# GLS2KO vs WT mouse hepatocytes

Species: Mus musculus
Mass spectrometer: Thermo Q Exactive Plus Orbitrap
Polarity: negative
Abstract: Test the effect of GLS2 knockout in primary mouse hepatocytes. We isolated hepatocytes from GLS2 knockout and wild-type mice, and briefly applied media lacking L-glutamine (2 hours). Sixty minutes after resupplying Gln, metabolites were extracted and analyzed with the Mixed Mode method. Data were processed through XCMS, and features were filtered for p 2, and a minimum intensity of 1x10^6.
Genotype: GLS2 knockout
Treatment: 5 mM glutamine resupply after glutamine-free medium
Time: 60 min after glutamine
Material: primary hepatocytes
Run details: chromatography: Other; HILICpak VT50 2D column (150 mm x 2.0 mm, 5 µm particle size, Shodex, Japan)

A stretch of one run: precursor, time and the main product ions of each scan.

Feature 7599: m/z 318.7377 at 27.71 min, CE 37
Product m/z	126.905	158.931	268.940	318.738
INTENSITY	224	18	19	999

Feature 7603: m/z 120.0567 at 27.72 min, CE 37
Product m/z	50.646	53.219	71.094	86.921	87.685	103.584	120.057
INTENSITY	82	101	440	95	91	83	999

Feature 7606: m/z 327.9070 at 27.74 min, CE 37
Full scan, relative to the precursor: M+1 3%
Product m/z	126.905
INTENSITY	999

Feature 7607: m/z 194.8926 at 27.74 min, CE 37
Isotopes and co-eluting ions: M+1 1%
Product m/z	126.905
INTENSITY	999

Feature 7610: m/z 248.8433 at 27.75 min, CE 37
Product m/z	98.949	126.905	248.843
INTENSITY	999	103	176

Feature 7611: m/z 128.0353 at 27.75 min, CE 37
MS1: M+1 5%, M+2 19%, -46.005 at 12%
Product m/z	59.338	72.925	91.336	128.035
INTENSITY	73	102	64	999

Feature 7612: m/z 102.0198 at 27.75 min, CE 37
Product m/z	75.840	91.601	96.564	97.620
INTENSITY	912	999	884	853

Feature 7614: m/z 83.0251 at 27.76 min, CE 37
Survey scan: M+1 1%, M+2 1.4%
Product m/z	58.190	64.987	72.077	83.025
INTENSITY	25	26	52	999

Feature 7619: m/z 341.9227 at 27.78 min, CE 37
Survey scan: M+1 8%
Product m/z	126.905
INTENSITY	999

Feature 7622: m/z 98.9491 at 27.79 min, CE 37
Product m/z	82.954	98.949
INTENSITY	38	999

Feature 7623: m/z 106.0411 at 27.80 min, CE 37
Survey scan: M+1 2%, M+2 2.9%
Product m/z	56.381	65.014	71.259	97.384	106.041
INTENSITY	41	80	111	52	999

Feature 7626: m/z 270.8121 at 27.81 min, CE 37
Product m/z	126.905
INTENSITY	999

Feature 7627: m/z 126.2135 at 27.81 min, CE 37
Product m/z	55.442	56.514	56.543	63.096	70.772	74.641	81.984	126.213
INTENSITY	191	187	235	215	234	197	212	999

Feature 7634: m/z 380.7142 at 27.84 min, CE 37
Product m/z	126.905	380.715
INTENSITY	999	126

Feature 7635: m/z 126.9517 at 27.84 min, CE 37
Product m/z	126.905	127.049
INTENSITY	999	10

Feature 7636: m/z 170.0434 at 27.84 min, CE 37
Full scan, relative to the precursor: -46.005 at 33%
Product m/z	54.270	74.616	82.646	102.056
INTENSITY	62	63	62	999

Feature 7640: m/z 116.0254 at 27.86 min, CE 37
Product m/z	52.640	74.856	89.014	98.707	116.026
INTENSITY	56	59	929	57	999

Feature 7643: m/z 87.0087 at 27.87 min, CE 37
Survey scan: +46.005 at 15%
Product m/z	50.434	50.685	87.009
INTENSITY	828	925	999

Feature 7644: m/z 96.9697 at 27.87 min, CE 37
Product m/z	78.959	89.458	96.970
INTENSITY	999	46	96

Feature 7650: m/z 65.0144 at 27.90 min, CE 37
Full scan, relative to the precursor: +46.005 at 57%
Product m/z	64.007	65.014
INTENSITY	72	999

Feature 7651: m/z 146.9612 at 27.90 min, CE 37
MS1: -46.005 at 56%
Product m/z	56.067	63.111	72.739	81.660	100.070
INTENSITY	618	560	999	655	606

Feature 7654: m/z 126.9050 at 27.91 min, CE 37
Product m/z	126.905
INTENSITY	999

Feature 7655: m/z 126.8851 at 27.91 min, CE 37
Product m/z	126.905	127.049
INTENSITY	999	7

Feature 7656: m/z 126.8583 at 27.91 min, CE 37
Product m/z	126.905	127.050
INTENSITY	999	8

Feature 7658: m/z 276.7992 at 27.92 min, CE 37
Product m/z	126.905	276.799
INTENSITY	999	932

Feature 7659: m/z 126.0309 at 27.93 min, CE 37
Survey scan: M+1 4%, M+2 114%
Product m/z	52.764	52.923	55.030	60.516	72.359	86.614	126.031
INTENSITY	210	254	266	232	497	252	999

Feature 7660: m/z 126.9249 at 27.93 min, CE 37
Product m/z	126.905
INTENSITY	999

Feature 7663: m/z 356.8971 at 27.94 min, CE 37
Product m/z	126.905
INTENSITY	999

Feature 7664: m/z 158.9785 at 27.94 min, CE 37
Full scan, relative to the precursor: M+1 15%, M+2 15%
Product m/z	54.473	55.066	56.571	57.645	102.989	130.984
INTENSITY	80	68	76	82	552	999

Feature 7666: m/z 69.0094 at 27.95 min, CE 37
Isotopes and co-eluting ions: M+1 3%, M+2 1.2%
Product m/z	53.355	69.009
INTENSITY	28	999

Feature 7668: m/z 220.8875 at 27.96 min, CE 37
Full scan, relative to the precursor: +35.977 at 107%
Product m/z	55.433	62.810	70.610	98.949	100.605	180.096	211.038
INTENSITY	40	42	41	999	45	43	52

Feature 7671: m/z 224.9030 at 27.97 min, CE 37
Product m/z	126.905
INTENSITY	999

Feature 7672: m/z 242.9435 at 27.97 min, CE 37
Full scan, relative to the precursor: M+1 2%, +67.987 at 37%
Product m/z	58.033	77.893	118.966	128.997	146.961	174.956
INTENSITY	40	44	168	52	534	999

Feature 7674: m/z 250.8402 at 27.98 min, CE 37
Product m/z	100.946	126.905	250.841
INTENSITY	999	118	170

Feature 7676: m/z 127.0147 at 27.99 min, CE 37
Product m/z	126.905
INTENSITY	999

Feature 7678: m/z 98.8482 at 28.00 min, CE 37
Product m/z	82.954
INTENSITY	999

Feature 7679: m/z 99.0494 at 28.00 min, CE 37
Product m/z	82.954
INTENSITY	999

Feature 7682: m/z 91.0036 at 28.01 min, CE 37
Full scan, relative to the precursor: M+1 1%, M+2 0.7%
Product m/z	72.234	76.524
INTENSITY	999	392

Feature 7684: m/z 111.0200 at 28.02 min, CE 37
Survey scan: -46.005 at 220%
Product m/z	79.964	97.013	104.470	111.020
INTENSITY	888	870	875	999

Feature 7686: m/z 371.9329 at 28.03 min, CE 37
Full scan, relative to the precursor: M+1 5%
Product m/z	126.905
INTENSITY	999
